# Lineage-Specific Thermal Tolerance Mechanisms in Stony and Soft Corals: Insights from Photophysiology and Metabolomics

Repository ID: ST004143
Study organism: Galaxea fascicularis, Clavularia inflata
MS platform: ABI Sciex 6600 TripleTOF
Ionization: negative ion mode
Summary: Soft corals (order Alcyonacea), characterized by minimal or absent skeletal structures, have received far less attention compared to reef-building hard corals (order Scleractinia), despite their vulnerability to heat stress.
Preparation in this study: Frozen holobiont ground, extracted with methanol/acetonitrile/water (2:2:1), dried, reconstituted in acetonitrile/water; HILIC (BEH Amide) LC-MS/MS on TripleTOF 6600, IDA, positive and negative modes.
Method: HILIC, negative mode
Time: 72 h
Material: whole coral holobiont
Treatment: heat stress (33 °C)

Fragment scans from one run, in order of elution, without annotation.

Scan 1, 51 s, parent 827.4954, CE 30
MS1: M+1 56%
strong (>30%): 275.202
medium (5-30%): 253.093 273.187 511.293 753.568

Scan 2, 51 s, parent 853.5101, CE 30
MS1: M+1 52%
strong (>30%): 301.218
medium (5-30%): 253.094 273.186 537.309
weak (<5%): 779.588

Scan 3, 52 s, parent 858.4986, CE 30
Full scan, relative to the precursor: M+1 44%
strong (>30%): 61.989 784.577
medium (5-30%): 276.210 301.216 302.219
weak (<5%): 275.203

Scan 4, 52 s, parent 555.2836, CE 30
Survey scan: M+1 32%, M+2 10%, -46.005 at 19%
strong (>30%): 555.286
weak (<5%): 225.007

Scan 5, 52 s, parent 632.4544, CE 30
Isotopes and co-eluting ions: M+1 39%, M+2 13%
strong (>30%): 632.457
weak (<5%): 376.220

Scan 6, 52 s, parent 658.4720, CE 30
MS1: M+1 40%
strong (>30%): 658.478
medium (5-30%): 632.455
weak (<5%): 578.242

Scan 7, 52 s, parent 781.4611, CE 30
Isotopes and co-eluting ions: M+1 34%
strong (>30%): 275.198 658.491 781.468
medium (5-30%): 227.199 249.189 251.202 253.095 253.216 269.152 289.182 347.270 387.257 463.288 511.279 511.307 658.471 731.595 763.429 763.525

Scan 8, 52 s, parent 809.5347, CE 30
strong (>30%): 61.989 253.219 255.235 275.188 275.206 277.217 315.196 489.307 752.555 809.537
medium (5-30%): 217.156 254.221 271.164 276.208 279.226 301.220 491.316 511.283 511.307 525.258 551.284 724.515

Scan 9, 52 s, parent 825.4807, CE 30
strong (>30%): 751.544
medium (5-30%): 273.185

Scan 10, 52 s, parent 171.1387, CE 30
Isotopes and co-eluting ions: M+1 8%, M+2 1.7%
strong (>30%): 41.999 57.040 69.000

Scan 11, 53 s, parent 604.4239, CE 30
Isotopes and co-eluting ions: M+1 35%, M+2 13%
strong (>30%): 604.428
weak (<5%): 348.182

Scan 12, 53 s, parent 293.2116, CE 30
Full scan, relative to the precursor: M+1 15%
strong (>30%): 79.957 96.960 113.097 231.177 275.161
medium (5-30%): 57.038 61.992 121.035 135.113 167.104 195.146 275.173

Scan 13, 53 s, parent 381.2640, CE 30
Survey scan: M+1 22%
strong (>30%): 61.988 255.168 283.224 293.173 321.245 345.236 345.253 363.251 381.260
medium (5-30%): 59.017 163.152 167.148 183.099 191.007 237.146 265.215 275.166 295.192 295.204 319.237 333.249 335.262

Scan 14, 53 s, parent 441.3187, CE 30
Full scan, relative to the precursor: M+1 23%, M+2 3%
strong (>30%): 239.171 255.230 267.202 269.211 279.234 321.199 349.274 353.238 373.273
medium (5-30%): 61.988 78.918 80.917 167.111 195.174 197.130 263.182 277.214 283.190 305.284 311.256 321.216 391.302

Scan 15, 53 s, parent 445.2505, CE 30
strong (>30%): 80.917 351.231
medium (5-30%): 59.016 61.988 161.129 163.151 203.066 283.266 367.219 411.224 411.244 427.236 429.250 445.256
weak (<5%): 113.095 349.125

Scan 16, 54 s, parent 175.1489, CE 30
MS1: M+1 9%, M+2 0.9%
strong (>30%): 59.018 61.990 78.920 89.009
medium (5-30%): 98.952 100.937

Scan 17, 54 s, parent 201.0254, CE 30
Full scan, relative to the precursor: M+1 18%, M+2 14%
strong (>30%): 59.014
weak (<5%): 97.031

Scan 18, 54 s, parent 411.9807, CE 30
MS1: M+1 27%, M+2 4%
strong (>30%): 61.989 227.199 320.234 349.170 357.175
medium (5-30%): 57.978 80.925 135.078 253.216

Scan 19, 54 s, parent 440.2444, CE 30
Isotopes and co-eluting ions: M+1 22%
strong (>30%): 440.247
weak (<5%): 61.990 78.919 114.940

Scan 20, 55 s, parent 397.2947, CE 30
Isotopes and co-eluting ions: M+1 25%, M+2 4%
strong (>30%): 347.260
medium (5-30%): 365.270

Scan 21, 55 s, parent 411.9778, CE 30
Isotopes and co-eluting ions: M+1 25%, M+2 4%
strong (>30%): 347.263 349.279 365.263
medium (5-30%): 61.990 149.093 165.090
weak (<5%): 78.917 80.916

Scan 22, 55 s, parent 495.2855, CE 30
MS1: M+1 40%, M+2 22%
strong (>30%): 80.917
medium (5-30%): 78.920 251.126 287.162 369.243 385.233 387.243 403.240 447.263 464.264 479.282
weak (<5%): 315.155 495.280

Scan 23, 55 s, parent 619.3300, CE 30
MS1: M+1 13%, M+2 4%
strong (>30%): 413.292
medium (5-30%): 129.018 173.010 321.242 325.205 345.241 363.257
weak (<5%): 205.032 381.266

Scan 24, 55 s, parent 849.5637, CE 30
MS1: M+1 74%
strong (>30%): 435.271 849.569
medium (5-30%): 78.918 403.244 413.290 753.560
weak (<5%): 80.918 387.255 755.592 761.480 846.854

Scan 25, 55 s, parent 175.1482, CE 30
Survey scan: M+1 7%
strong (>30%): 78.923
medium (5-30%): 59.015 59.019 75.016 98.961

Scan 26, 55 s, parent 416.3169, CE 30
strong (>30%): 78.918 80.917 202.147 241.178 242.181 258.159 295.179 296.185 322.254 323.250 324.244 324.256 327.211 328.205 348.250 364.251 406.266
medium (5-30%): 79.959 154.020 170.126 256.164 268.193

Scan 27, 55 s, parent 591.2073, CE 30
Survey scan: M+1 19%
strong (>30%): 78.919 80.917
weak (<5%): 591.201

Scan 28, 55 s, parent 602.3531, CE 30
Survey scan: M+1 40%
strong (>30%): 143.035 413.289
medium (5-30%): 161.045 170.045 321.246 363.248

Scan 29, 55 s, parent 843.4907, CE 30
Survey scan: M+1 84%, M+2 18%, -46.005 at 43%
strong (>30%): 78.920 768.571 769.546 769.571 783.612 843.485
medium (5-30%): 273.183 275.192 333.210 413.347 769.603 782.603 783.546 783.647 840.831
weak (<5%): 723.471 739.441 793.548

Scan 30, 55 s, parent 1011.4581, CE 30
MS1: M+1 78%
strong (>30%): 1011.473
medium (5-30%): 78.919
weak (<5%): 80.918

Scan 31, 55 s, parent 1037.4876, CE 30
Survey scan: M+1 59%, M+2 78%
strong (>30%): 1037.487
medium (5-30%): 78.919
weak (<5%): 80.917 1011.456 1011.492

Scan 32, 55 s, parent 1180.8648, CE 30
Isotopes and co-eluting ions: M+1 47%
strong (>30%): 413.292 752.561
medium (5-30%): 752.583 782.602 1037.476

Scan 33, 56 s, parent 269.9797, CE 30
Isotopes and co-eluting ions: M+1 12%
strong (>30%): 80.918

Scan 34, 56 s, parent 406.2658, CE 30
strong (>30%): 406.263
weak (<5%): 78.917

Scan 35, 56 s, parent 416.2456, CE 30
strong (>30%): 416.249
medium (5-30%): 78.919
weak (<5%): 79.957 80.918 80.968 136.995 154.014 178.091 240.163 241.175 294.146 294.170 295.171 296.185 322.252 324.248 327.204 328.213 348.253

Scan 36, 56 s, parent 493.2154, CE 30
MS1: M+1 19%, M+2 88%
strong (>30%): 78.919
medium (5-30%): 80.917
weak (<5%): 347.261

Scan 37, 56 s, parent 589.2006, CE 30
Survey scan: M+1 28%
strong (>30%): 78.919

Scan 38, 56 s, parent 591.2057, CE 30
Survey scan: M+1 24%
strong (>30%): 78.919 80.917

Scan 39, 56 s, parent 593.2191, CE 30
strong (>30%): 80.917 413.292
medium (5-30%): 78.919 211.127 321.243 325.194 345.244 363.258
weak (<5%): 325.210

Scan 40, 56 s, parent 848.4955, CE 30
strong (>30%): 752.562
medium (5-30%): 754.573
weak (<5%): 303.237

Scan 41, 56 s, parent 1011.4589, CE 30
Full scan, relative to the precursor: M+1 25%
strong (>30%): 1011.471
medium (5-30%): 78.919
weak (<5%): 80.918 752.539 752.582 754.578 848.503 876.452 951.563

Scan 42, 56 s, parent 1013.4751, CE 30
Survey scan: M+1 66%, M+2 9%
strong (>30%): 1013.475
medium (5-30%): 80.917
weak (<5%): 78.920 953.496 953.526 1010.225 1011.469

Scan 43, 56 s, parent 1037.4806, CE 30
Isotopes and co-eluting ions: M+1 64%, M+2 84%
strong (>30%): 1037.490
medium (5-30%): 78.920
weak (<5%): 80.916 1013.471 1013.515 1034.152

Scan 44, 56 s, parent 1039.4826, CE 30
strong (>30%): 1039.489
medium (5-30%): 80.917
weak (<5%): 78.919 1036.247 1037.467

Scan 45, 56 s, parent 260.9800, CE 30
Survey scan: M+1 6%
strong (>30%): 80.917

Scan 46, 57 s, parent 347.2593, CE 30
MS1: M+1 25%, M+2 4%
strong (>30%): 155.107 163.148 183.102 329.247 347.256
medium (5-30%): 285.259
weak (<5%): 59.015 139.113 231.211

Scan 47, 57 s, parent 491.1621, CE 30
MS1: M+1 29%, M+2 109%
strong (>30%): 78.919
weak (<5%): 413.147

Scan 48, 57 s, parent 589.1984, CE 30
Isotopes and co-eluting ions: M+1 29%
strong (>30%): 78.919

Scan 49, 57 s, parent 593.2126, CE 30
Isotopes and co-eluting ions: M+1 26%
strong (>30%): 80.917 413.289
medium (5-30%): 78.918 363.250

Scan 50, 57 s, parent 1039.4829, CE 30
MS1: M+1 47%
strong (>30%): 1039.491
medium (5-30%): 80.917
weak (<5%): 78.919 1036.166

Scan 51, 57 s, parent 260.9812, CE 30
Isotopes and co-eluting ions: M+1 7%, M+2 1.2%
strong (>30%): 80.917

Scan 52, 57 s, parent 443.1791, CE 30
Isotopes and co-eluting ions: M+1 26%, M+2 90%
strong (>30%): 78.919
medium (5-30%): 80.916

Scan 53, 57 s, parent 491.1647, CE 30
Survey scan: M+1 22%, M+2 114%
strong (>30%): 78.919

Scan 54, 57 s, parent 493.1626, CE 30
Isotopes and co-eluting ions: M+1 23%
strong (>30%): 78.919 80.917
medium (5-30%): 347.260
weak (<5%): 399.184

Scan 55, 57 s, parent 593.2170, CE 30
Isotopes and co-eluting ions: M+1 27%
strong (>30%): 80.917
medium (5-30%): 78.919 413.294

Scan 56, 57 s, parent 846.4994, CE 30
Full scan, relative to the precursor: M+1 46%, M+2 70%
strong (>30%): 752.563
medium (5-30%): 750.551 846.502

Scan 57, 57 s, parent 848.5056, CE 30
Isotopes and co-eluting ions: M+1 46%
strong (>30%): 752.563
medium (5-30%): 754.575 848.503

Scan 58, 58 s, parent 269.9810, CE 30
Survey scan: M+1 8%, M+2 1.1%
strong (>30%): 80.917

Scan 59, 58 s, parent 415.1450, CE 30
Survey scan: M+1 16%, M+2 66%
strong (>30%): 78.919 80.917

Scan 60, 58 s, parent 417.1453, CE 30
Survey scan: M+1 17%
strong (>30%): 80.917
weak (<5%): 78.920

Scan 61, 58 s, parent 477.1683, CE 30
strong (>30%): 78.919 80.917
medium (5-30%): 284.266 399.211
weak (<5%): 297.166

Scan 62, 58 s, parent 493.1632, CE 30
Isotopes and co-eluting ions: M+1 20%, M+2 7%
strong (>30%): 78.919 80.917

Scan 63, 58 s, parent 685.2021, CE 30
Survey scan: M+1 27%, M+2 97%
strong (>30%): 561.251 685.205
medium (5-30%): 78.919
